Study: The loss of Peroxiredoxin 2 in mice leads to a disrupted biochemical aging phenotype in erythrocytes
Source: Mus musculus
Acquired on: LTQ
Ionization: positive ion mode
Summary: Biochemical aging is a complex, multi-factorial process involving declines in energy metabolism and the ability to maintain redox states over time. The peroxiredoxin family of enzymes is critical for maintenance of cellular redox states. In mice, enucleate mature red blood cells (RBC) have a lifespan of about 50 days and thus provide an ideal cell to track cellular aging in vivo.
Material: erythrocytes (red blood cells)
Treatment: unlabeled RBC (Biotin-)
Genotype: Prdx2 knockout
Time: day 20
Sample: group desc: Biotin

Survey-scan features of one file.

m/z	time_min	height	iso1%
706.2	0.65	1.8e4	-
552.6	0.65	1.8e4	-
676.5	0.65	1.7e4	-
871.4	0.65	1.7e4	-
519.7	0.65	1.7e4	-
557.8	0.65	1.6e4	-
570.8	0.65	1.6e4	-
569.8	0.65	1.6e4	-
234.1	0.65	1.6e4	-
756.5	0.65	1.5e4	-
538.6	0.65	1.5e4	-
586.7	0.65	1.5e4	-
667.5	0.65	1.4e4	-
574.9	0.65	1.4e4	-
522.0	0.65	1.3e4	-
692.5	0.65	1.3e4	-
812.6	0.65	1.3e4	-
633.5	0.65	1.3e4	-
387.8	0.65	1.3e4	-
430.8	0.65	1.3e4	-
518.6	0.65	1.2e4	-
618.6	0.65	1.2e4	-
608.7	0.65	1.2e4	-
576.7	0.65	1.2e4	-
940.8	0.65	1.1e4	-
843.5	0.65	1.1e4	-
838.1	0.65	1.1e4	-
455.8	0.65	1.1e4	-
531.6	0.65	1.1e4	-
558.7	0.65	1.1e4	-
166.0	0.65	6.4e4	-
246.2	0.65	5.7e4	-
128.1	0.65	5.4e4	-
197.1	0.65	5.3e4	-
194.1	0.65	5.0e4	-
161.1	0.65	3.7e4	-
182.1	0.65	3.5e4	-
219.1	0.65	3.4e4	-
235.1	0.65	2.1e4	-
249.1	0.65	2.1e4	-
264.9	0.65	2.0e4	-
245.0	0.65	1.7e4	-
482.8	0.65	1.3e4	-
319.1	0.65	1.3e4	-
569.0	0.65	1.3e4	-
589.3	0.65	1.2e4	-
476.7	0.65	1.2e4	-
573.7	0.65	1.2e4	-
112.1	0.65	1.2e4	-
301.1	0.65	1.1e4	-
463.8	0.65	1.1e4	-
447.7	0.65	1.0e4	-
172.0	0.66	8.6e4	-
112.9	0.66	4.1e4	-
186.0	0.66	4.1e4	-
143.2	0.66	4.0e4	-
121.1	0.66	3.9e4	-
142.2	0.66	2.9e4	-
115.1	0.66	2.6e4	-
224.0	0.66	2.2e4	-
298.9	0.66	2.1e4	-
247.2	0.66	1.7e4	-
383.1	0.66	1.7e4	-
305.0	0.66	1.6e4	-
272.1	0.66	1.4e4	-
445.8	0.66	1.3e4	-
345.9	0.66	1.3e4	-
336.1	0.66	1.3e4	-
380.9	0.66	1.2e4	-
262.0	0.66	1.2e4	-
266.2	0.66	1.1e4	-
309.2	0.67	3.5e4	-
231.8	0.67	2.3e4	-
308.0	0.67	1.6e4	-
361.9	0.67	1.3e4	-
412.8	0.67	6.3e4	-
131.0	0.67	6.1e4	-
320.9	0.67	5.6e4	-
225.1	0.67	5.6e4	-
313.0	0.67	5.3e4	-
99.2	0.67	5.2e4	-
160.2	0.67	4.7e4	-
228.1	0.67	4.2e4	-
263.1	0.67	2.5e4	-
320.0	0.67	2.5e4	-
312.2	0.67	2.4e4	-
306.2	0.67	2.1e4	-
130.3	0.67	1.9e4	-
470.9	0.67	1.2e4	-
397.0	0.68	8.8e4	14
204.2	0.68	7.5e4	-
132.1	0.68	6.3e4	-
268.1	0.68	4.9e4	-
307.0	0.68	4.1e4	-
383.7	0.68	2.2e4	-
273.0	0.68	2.0e4	-
411.8	0.68	1.9e4	-
373.0	0.68	4.0e4	-
354.9	0.68	3.5e4	-
338.2	0.69	8.7e4	-
